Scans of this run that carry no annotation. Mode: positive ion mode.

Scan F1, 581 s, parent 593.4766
M/Z;RA
104.109;3.07
113.091;2.69
174.127;4.48
210.150;2.50
223.196;2.17
239.140;2.08
289.004;1.70
289.201;3.26
309.266;2.22
337.075;2.08
346.119;1.93
369.233;2.17
385.151;2.41
393.289;1.89
421.233;1.93
433.372;2.12
477.942;1.79
547.507;1.93
578.510;2.03
591.353;2.22
591.501;3.26
593.475;100.00

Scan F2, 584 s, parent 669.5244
M/Z;RA
135.092;4.41
213.117;3.66
227.167;4.24
228.203;4.50
257.234;4.91
260.133;3.91
263.254;4.16
280.263;6.99
295.181;3.83
302.264;5.41
311.205;4.24
365.095;3.66
365.143;5.66
413.381;3.91
414.197;3.66
441.310;4.16
602.519;7.50
632.381;4.66
650.550;5.50
666.609;4.08
667.546;8.07
669.525;100.00

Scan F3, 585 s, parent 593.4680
M/Z;RA
133.051;1.58
173.110;4.82
281.133;5.43
307.184;7.27
310.305;2.80
325.140;3.50
337.091;2.80
338.096;3.15
365.157;3.33
366.719;5.60
401.289;4.20
508.983;2.10
570.014;3.15
590.421;5.87
591.471;3.33
593.470;100.00

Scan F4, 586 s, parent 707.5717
M/Z;RA
109.104;8.26
161.131;13.39
187.128;11.19
227.155;7.71
311.279;7.89
337.098;6.79
365.134;85.89
366.148;15.05
369.344;10.64
376.249;11.38
382.299;7.34
395.360;11.19
397.387;9.17
423.370;13.39
437.349;7.89
441.385;6.60
641.533;9.72
647.478;7.53
689.503;6.60
702.207;6.60
705.542;19.81
707.577;100.00

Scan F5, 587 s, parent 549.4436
M/Z;RA
121.104;13.18
189.130;7.69
281.149;2.67
283.212;10.36
305.125;4.08
311.154;8.32
337.015;3.45
337.127;14.28
338.104;11.93
347.425;2.83
355.289;5.18
373.041;6.28
491.460;7.22
520.151;7.38
546.249;2.20
547.392;7.69
549.437;100.00

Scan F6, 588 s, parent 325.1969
M/Z;RA
210.134;15.44
279.884;23.17
325.199;100.00

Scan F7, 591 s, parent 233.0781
M/Z;RA
233.074;100.00

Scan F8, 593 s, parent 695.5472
M/Z;RA
115.076;11.48
173.077;9.92
190.163;14.39
215.144;16.35
226.961;13.82
231.170;9.14
243.205;10.31
269.131;13.43
271.240;8.17
295.233;8.56
338.078;12.06
384.321;15.56
410.299;9.53
423.373;9.53
427.243;10.12
440.957;10.70
458.277;8.17
621.459;7.98
691.579;9.34
693.457;9.14
693.525;22.57
695.546;100.00

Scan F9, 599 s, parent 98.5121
M/Z;RA
78.000;25.12
87.005;100.00
90.006;38.13

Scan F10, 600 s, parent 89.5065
M/Z;RA
77.997;15.30
81.945;6.80
82.941;5.10
86.864;8.37
86.980;7.84
87.005;100.00
88.002;8.89

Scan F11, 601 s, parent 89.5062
M/Z;RA
78.005;9.56
86.508;7.53
87.005;100.00
87.506;14.93
88.006;13.98

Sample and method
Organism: Homo sapiens
MS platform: maXis
Preparation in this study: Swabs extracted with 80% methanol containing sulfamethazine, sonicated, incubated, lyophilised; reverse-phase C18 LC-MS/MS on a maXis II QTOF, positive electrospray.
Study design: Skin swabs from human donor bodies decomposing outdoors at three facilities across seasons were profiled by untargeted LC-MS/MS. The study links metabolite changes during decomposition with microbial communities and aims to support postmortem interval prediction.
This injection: extract: 80% methanol; method: reverse phase C18, positive ESI, maXis II; clinical group: deceased; material: skin swab; treatment: decomposition of donor body outdoors
Data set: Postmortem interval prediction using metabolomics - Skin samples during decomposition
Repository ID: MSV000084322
